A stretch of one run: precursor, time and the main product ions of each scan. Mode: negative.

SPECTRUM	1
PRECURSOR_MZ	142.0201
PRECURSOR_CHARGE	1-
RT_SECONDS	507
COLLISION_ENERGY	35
m/z              интенсивность
=================================
85.872           2
82.926           2
79.940           2
74.996           3
60.017           21
59.013           100
58.087           3

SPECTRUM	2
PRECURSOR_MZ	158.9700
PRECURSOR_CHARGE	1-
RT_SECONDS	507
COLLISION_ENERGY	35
m/z              интенсивность
=================================
61.018           6
60.993           2
60.017           2
59.967           1
59.014           100

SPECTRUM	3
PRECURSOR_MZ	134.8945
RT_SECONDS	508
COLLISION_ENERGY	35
m/z              интенсивность
=================================
134.894          92
120.865          38
84.051           41
59.013           100
56.893           36

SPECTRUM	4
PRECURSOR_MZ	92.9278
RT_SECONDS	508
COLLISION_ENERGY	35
m/z              интенсивность
=================================
83.541           40
70.403           40
65.014           100
59.013           53

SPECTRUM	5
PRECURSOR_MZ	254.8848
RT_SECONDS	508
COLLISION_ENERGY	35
m/z              интенсивность
=================================
156.990          6
151.140          3
150.017          4
149.998          4
116.972          3
110.003          3
59.013           100
54.066           3
50.987           3

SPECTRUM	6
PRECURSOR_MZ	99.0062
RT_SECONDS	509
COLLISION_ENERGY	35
m/z              интенсивность
=================================
93.587           19
86.780           19
82.389           18
64.658           18
62.927           20
60.993           100
59.014           94
54.772           20
51.363           18

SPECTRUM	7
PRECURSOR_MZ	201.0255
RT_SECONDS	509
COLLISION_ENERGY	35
m/z              интенсивность
=================================
176.417          15
169.074          16
122.790          15
77.074           15
69.687           14
66.504           15
60.410           15
59.013           100
56.813           15
55.752           14

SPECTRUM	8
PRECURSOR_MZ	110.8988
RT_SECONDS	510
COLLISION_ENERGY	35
m/z              интенсивность
=================================
73.177           100
68.305           93
56.943           86

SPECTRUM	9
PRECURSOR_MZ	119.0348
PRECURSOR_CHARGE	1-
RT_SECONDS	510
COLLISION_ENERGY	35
m/z              интенсивность
=================================
59.014           100

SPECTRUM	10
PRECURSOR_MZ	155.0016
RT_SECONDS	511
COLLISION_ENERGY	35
m/z              интенсивность
=================================
76.969           2
59.014           100

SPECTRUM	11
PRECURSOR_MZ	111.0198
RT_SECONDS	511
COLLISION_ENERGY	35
m/z              интенсивность
=================================
111.019          100
74.988           76
71.974           74
50.966           61

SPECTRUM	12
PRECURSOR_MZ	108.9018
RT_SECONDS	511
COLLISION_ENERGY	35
m/z              интенсивность
=================================
78.037           92
68.014           93
62.961           100

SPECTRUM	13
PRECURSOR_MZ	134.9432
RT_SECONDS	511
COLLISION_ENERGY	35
m/z              интенсивность
=================================
99.925           98
83.865           49
59.013           100

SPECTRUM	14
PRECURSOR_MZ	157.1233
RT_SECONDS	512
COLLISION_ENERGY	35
m/z              интенсивность
=================================
59.014           100

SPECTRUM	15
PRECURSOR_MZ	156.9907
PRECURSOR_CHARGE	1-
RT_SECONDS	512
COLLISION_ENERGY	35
m/z              интенсивность
=================================
59.014           100

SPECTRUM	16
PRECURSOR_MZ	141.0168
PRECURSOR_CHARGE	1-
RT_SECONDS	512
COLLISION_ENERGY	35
m/z              интенсивность
=================================
59.014           100

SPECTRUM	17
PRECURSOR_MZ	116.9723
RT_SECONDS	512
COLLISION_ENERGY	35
m/z              интенсивность
=================================
99.925           59
98.066           36
73.029           75
59.013           100
50.021           33

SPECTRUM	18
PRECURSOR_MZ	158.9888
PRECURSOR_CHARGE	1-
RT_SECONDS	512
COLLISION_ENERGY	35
m/z              интенсивность
=================================
98.072           1
72.886           2
62.990           1
61.018           5
60.993           2
60.017           2
59.014           100

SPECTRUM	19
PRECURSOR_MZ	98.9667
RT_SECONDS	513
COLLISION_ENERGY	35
m/z              интенсивность
=================================
80.585           21
72.023           19
63.831           25
60.993           96
60.603           24
60.100           21
59.013           100
56.627           24

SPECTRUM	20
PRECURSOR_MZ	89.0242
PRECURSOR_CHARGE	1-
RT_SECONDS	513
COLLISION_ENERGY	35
m/z              интенсивность
=================================
89.024           100
65.865           31
63.330           34
57.772           31
53.089           30

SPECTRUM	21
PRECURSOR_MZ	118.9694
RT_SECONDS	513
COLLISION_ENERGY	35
m/z              интенсивность
=================================
59.014           100

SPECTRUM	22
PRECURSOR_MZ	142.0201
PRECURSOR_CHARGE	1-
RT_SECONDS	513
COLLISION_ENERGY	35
m/z              интенсивность
=================================
138.952          2
100.971          2
91.034           3
69.966           2
60.017           17
59.013           100
56.074           2

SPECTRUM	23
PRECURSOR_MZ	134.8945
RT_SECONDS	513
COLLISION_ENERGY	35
m/z              интенсивность
=================================
134.894          100
99.925           86
70.992           62
65.014           77
62.940           62
59.014           79
52.997           52

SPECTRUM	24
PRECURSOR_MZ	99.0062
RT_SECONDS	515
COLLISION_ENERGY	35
m/z              интенсивность
=================================
93.509           17
77.190           19
60.993           100
59.013           91
55.869           19
54.745           16
52.381           19

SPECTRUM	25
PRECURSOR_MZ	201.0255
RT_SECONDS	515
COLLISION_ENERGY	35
m/z              интенсивность
=================================
195.435          18
102.623          18
79.563           16
63.403           16
59.014           100
54.188           16
51.004           17

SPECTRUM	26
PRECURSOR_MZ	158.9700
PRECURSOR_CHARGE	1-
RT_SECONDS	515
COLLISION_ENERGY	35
m/z              интенсивность
=================================
141.134          1
68.933           1
64.983           2
61.018           6
60.993           2
60.017           4
59.013           100

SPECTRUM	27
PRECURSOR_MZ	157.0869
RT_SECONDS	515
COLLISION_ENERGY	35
m/z              интенсивность
=================================
59.014           100

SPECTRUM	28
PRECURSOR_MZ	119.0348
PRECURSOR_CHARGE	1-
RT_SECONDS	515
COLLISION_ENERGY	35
m/z              интенсивность
=================================
59.014           100

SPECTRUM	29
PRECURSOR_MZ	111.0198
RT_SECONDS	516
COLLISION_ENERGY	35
m/z              интенсивность
=================================
111.019          100
103.485          32
97.727           37
52.455           28
50.495           30

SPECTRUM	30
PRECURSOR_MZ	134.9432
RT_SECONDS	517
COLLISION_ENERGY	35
m/z              интенсивность
=================================
107.135          35
99.925           64
69.975           41
59.013           100

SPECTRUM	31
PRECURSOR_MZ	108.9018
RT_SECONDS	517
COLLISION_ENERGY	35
m/z              интенсивность
=================================
94.572           96
84.839           96
74.872           100
53.556           100
50.060           95

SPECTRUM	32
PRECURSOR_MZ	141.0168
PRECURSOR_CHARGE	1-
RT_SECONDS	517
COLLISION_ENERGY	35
m/z              интенсивность
=================================
59.014           100

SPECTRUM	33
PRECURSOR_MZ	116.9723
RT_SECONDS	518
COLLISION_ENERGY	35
m/z              интенсивность
=================================
73.029           68
64.159           39
60.751           31
59.013           100
54.320           36
51.269           35

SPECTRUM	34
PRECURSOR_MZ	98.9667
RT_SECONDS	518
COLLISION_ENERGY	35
m/z              интенсивность
=================================
82.030           19
69.156           19
63.845           18
60.993           100
59.559           19
59.013           74
58.599           22
53.144           18
50.084           22

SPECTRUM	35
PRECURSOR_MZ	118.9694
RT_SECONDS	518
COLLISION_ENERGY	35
m/z              интенсивность
=================================
59.014           100

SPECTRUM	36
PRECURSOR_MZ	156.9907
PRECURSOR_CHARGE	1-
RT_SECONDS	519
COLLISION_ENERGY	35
m/z              интенсивность
=================================
59.014           100

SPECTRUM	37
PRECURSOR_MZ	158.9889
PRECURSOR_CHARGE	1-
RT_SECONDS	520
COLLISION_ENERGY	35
m/z              интенсивность
=================================
96.936           1
94.113           1
61.018           4
60.017           3
59.013           100

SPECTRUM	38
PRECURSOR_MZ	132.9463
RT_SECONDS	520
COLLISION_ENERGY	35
m/z              интенсивность
=================================
115.003          93
72.993           35
71.013           100
59.013           81

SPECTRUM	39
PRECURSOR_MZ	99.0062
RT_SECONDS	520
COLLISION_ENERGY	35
m/z              интенсивность
=================================
94.278           19
69.762           22
69.075           20
65.483           20
60.993           100
59.013           90

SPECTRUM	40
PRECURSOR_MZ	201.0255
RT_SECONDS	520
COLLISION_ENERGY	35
m/z              интенсивность
=================================
173.542          45
142.241          25
127.568          16
91.775           17
85.314           15
65.727           16
61.403           15
59.014           100
55.225           17

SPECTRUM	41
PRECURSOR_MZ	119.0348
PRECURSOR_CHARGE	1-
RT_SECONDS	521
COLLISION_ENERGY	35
m/z              интенсивность
=================================
59.014           100

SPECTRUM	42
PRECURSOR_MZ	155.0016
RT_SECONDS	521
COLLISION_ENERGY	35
m/z              интенсивность
=================================
76.969           2
59.014           100

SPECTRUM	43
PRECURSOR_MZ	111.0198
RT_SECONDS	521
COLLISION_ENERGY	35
m/z              интенсивность
=================================
111.019          100
108.150          45
106.922          36
80.704           38
71.431           35
63.615           38
59.426           36
58.688           36
55.219           36
53.676           36
52.917           40

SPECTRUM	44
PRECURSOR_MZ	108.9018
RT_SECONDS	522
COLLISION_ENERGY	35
m/z              интенсивность
=================================
73.997           100
53.037           80
50.957           87
50.010           99

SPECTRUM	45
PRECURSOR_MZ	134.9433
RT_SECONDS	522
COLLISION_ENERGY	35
m/z              интенсивность
=================================
99.925           98
98.024           79
97.019           72
94.927           61
59.013           100

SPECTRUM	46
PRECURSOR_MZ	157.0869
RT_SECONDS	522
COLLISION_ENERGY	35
m/z              интенсивность
=================================
59.014           100

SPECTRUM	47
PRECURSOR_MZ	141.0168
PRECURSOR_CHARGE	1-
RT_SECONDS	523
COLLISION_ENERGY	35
m/z              интенсивность
=================================
59.014           100

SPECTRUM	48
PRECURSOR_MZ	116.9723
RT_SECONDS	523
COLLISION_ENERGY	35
m/z              интенсивность
=================================
99.925           82
81.969           36
73.029           100
59.013           100
54.912           39

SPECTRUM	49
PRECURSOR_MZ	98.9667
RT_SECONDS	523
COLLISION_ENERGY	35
m/z              интенсивность
=================================
94.300           20
90.956           17
73.121           20
72.219           21
60.993           85
59.013           100
55.884           18

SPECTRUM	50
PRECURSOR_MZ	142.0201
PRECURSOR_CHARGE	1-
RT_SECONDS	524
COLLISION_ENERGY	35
m/z              интенсивность
=================================
100.026          3
68.086           4
66.087           3
60.017           23
59.013           100

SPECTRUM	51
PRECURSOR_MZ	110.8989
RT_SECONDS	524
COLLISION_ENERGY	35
m/z              интенсивность
=================================
92.169           97
91.025           100

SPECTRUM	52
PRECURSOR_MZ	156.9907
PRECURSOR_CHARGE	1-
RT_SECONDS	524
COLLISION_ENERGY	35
m/z              интенсивность
=================================
59.014           100

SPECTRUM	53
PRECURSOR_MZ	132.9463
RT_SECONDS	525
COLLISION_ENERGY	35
m/z              интенсивность
=================================
115.003          88
71.014           100
59.014           100

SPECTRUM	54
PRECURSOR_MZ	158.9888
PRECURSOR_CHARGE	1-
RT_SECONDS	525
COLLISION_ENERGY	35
m/z              интенсивность
=================================
98.046           1
74.990           1
62.908           2
61.018           5
60.993           3
60.017           3
59.013           100
50.954           1

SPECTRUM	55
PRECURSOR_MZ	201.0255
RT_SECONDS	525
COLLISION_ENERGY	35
m/z              интенсивность
=================================
159.972          16
104.130          17
67.883           15
59.014           100

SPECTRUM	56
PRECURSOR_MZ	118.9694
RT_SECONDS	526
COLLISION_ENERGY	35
m/z              интенсивность
=================================
59.014           100

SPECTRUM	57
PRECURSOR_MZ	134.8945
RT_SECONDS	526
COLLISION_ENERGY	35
m/z              интенсивность
=================================
134.894          100
99.925           48
99.914           27
93.881           32
84.970           27
59.013           60
50.991           26

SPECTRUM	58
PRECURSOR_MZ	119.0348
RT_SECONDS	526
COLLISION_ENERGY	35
m/z              интенсивность
=================================
59.014           100

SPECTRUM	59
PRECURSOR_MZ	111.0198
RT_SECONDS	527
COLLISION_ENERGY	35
m/z              интенсивность
=================================
111.019          100
108.987          33
59.894           35
53.918           39

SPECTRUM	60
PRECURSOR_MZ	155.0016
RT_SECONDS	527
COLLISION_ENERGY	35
m/z              интенсивность
=================================
76.970           2
59.013           100

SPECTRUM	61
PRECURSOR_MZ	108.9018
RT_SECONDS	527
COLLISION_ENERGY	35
m/z              интенсивность
=================================
105.716          93
102.629          81
102.240          100
101.814          90
96.114           100
85.179           88
80.009           85
79.643           80
75.123           87
73.694           87
65.464           94
57.853           84
51.030           89

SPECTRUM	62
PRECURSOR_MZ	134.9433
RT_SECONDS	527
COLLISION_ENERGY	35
m/z              интенсивность
=================================
99.925           68
94.109           47
59.013           100

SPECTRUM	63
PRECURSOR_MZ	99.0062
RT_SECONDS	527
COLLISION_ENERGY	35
m/z              интенсивность
=================================
95.802           18
90.720           18
86.294           21
71.808           19
68.816           18
60.993           87
60.285           25
60.282           18
59.014           100
52.699           24
52.257           17

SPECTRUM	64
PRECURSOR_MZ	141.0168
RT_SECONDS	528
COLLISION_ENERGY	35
m/z              интенсивность
=================================
78.918           1
59.014           100

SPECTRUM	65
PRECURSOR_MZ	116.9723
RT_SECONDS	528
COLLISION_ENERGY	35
m/z              интенсивность
=================================
107.055          27
99.925           53
73.029           53
59.013           100

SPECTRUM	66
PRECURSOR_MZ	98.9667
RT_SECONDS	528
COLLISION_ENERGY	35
m/z              интенсивность
=================================
93.996           28
88.028           26
60.993           85
59.013           100
53.045           34

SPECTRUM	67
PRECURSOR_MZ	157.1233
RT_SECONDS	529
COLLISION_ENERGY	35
m/z              интенсивность
=================================
59.013           100

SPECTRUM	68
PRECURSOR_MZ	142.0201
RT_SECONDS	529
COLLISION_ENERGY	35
m/z              интенсивность
=================================
137.083          3
64.884           4
61.988           4
60.017           19
59.013           100

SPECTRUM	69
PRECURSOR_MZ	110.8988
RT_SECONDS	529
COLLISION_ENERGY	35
m/z              интенсивность
=================================
98.053           100
72.959           88
56.943           100

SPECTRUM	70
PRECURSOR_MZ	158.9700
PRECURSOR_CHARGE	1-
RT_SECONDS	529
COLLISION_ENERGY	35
m/z              интенсивность
=================================
150.009          2
149.997          2
149.990          2
79.919           1
63.985           1
61.018           6
60.993           2
60.017           4
59.013           100

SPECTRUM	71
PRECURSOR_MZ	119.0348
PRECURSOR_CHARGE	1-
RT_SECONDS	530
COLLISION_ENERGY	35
m/z              интенсивность
=================================
59.014           100

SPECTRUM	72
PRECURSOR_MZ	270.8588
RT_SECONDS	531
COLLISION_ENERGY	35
m/z              интенсивность
=================================
218.019          68
131.082          100
104.068          63
59.013           73

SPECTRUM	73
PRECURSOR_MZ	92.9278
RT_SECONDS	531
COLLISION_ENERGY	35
m/z              интенсивность
=================================
82.109           49
68.089           52
65.014           100
59.013           77

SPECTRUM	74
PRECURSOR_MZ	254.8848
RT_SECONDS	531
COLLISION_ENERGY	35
m/z              интенсивность
=================================
156.990          8
116.972          3
113.035          3
109.940          3
59.013           100
54.964           2

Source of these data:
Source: Vibrio cholerae
Mass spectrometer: Thermo Fusion Orbitrap
Strain: N16961 background
Material: bacterial cells
Method: hilic neg
Run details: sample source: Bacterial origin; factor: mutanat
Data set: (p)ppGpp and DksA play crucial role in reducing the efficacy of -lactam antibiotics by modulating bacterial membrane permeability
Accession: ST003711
